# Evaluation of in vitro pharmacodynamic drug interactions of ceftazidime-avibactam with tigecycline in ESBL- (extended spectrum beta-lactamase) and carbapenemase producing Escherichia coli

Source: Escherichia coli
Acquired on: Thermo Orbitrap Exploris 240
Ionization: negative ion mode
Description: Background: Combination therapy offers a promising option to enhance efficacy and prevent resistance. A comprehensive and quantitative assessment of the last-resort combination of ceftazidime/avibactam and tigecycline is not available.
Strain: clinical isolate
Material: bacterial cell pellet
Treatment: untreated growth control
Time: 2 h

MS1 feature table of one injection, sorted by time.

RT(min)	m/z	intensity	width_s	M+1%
1.65	107.0445	3.6e5	2	-
1.65	148.0518	2.1e5	2	-
1.65	136.0518	1.8e5	2	-
1.65	138.0674	1.6e5	3	-
1.65	134.0725	1.3e5	7	-
1.65	107.0252	1.0e5	3	-
1.66	93.0346	3.2e5	8	-
1.66	196.0712	2.1e5	5	-
1.67	134.8948	4.8e5	9	-
1.68	91.0554	2.9e5	5	10
1.69	335.1170	1.0e5	4	-
1.70	186.1137	2.5e5	8	10
1.70	164.0436	1.2e5	6	-
1.71	112.0171	3.1e5	3	-
1.71	245.0293	2.2e5	3	-
1.71	153.0228	1.6e5	3	-
1.71	173.8293	1.3e5	40	-
1.71	269.0701	1.2e5	6	-
1.71	193.0232	1.1e5	3	-
1.71	208.9185	8.3e4	5	-
1.72	641.0905	7.6e4	216	-
1.72	103.0401	7.3e4	4	-
1.73	167.8369	9.1e5	21	-
1.73	169.8338	7.5e5	43	-
1.73	171.8320	3.2e5	42	-
1.74	163.0840	9.9e4	5	-
1.74	265.0864	7.6e4	4	-
1.75	285.1457	1.1e5	6	-
1.76	180.0338	2.2e5	4	-
1.76	145.0872	8.9e4	30	-
1.77	157.0522	2.0e5	2	-
1.77	159.0679	1.7e5	2	-
1.77	179.0383	1.4e5	23	-
1.78	211.0977	1.2e5	7	-
1.78	193.0719	8.4e4	6	-
1.79	315.0949	3.9e5	4	11
1.79	155.8743	3.5e5	4	-
1.79	160.9357	1.0e5	25	-
1.79	157.8725	8.3e4	4	-
1.80	181.0178	1.5e5	4	-
